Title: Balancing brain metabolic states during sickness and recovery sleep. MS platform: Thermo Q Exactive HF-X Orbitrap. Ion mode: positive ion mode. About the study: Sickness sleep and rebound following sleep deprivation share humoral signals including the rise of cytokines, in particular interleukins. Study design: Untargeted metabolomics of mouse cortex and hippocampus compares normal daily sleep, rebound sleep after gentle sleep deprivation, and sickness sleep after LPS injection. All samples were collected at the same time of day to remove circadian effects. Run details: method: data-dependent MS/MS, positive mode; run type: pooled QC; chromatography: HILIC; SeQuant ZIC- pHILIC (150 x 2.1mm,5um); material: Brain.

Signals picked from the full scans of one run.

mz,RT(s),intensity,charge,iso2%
183.0433,421,7.6e5,-,-
204.0530,421,5.2e5,-,-
313.9826,421,4.8e5,-,-
119.0895,422,1.3e6,-,-
77.0911,422,1.1e6,-,-
717.0596,422,5.6e5,-,-
709.0715,423,4.4e5,-,-
88.0756,424,6.5e6,-,-
152.1280,424,4.4e6,-,-
125.0361,424,3.4e5,-,-
167.1542,425,7.4e6,-,-
130.0861,425,4.7e6,-,-
77.0911,425,4.6e6,-,-
713.0656,425,1.1e6,-,-
711.0686,425,9.4e5,1,-
174.1599,425,9.4e5,-,-
715.0627,425,8.9e5,-,-
319.1130,425,2.6e6,1,-
210.0608,425,5.7e5,-,-
84.0443,425,4.9e5,-,-
238.0917,425,3.5e5,-,-
214.0906,426,5.7e6,-,-
212.0889,426,1.0e6,-,-
203.1388,426,9.4e5,1,-
213.0947,426,7.3e5,-,-
254.0800,426,4.8e5,-,-
196.0801,426,4.0e5,-,-
280.1496,426,3.9e5,-,-
72.0807,427,6.9e6,1,-
152.0565,427,2.1e6,1,-
212.1215,427,5.3e5,-,-
149.0232,428,6.4e6,-,-
194.1021,428,2.0e6,-,-
212.1196,428,9.4e5,-,-
123.0966,428,8.9e5,-,-
364.1706,428,8.5e5,1,-
133.0606,428,7.8e5,-,-
88.0756,429,6.8e6,-,-
77.0911,429,5.7e6,-,-
250.0506,429,1.7e6,-,-
212.0686,429,7.3e5,-,-
84.0807,429,7.3e5,-,-
190.1072,430,2.1e6,-,-
160.0966,430,2.0e6,-,-
166.0722,430,1.2e6,-,-
367.1427,430,4.4e5,-,-
122.0829,431,2.4e6,-,-
212.0893,431,9.3e5,-,-
122.0811,432,1.9e6,-,-
162.0759,432,1.2e6,-,-
83.0603,432,1.1e6,-,-
139.1229,433,6.7e6,-,-
212.0900,433,9.3e5,-,-
282.1459,433,9.1e5,-,-
335.1094,433,4.0e5,-,-
160.0967,434,2.2e6,1,-
124.0871,435,4.5e6,-,-
70.0651,435,1.6e6,-,-
175.0576,435,4.7e5,-,-
128.1069,437,5.7e6,-,-
75.0755,437,3.7e6,-,-
116.0602,437,1.2e6,-,-
116.0805,438,1.7e6,-,-
212.0983,438,1.7e6,-,-
240.1088,438,5.4e5,-,-
70.0651,439,7.0e6,-,-
152.1280,439,4.5e6,-,-
122.0729,439,1.5e6,-,-
122.0790,439,4.3e5,-,-
88.0756,440,7.1e6,-,-
116.0773,440,3.9e5,-,-
122.0868,440,1.7e6,-,-
231.1336,440,5.6e5,-,-
118.0772,440,3.7e5,-,-
116.0608,441,2.6e6,1,-
121.0873,441,1.3e6,-,-
116.0671,441,7.4e5,-,-
122.0887,441,6.1e5,-,-
116.0760,441,4.2e5,-,-
202.1800,442,6.8e6,1,-
268.1036,442,5.2e6,-,-
214.0906,442,5.0e6,-,-
114.0662,442,3.6e6,-,-
137.0457,442,3.5e6,-,-
132.1018,442,3.1e6,-,-
137.0808,442,2.8e6,-,-
198.0888,442,1.7e6,-,-
134.1174,442,1.5e6,-,-
139.1190,442,1.3e6,-,-
123.0551,442,1.2e6,-,-
327.1578,442,1.2e6,1,-
192.1594,442,1.0e6,-,-
156.0720,442,7.9e5,-,-
333.1716,442,7.7e5,-,-
237.1474,442,7.6e5,-,-
112.0504,442,6.3e5,-,-
415.2107,442,4.2e5,-,-
75.0755,443,6.6e6,-,-
121.0810,443,6.3e6,-,-
116.4348,443,5.6e5,-,-
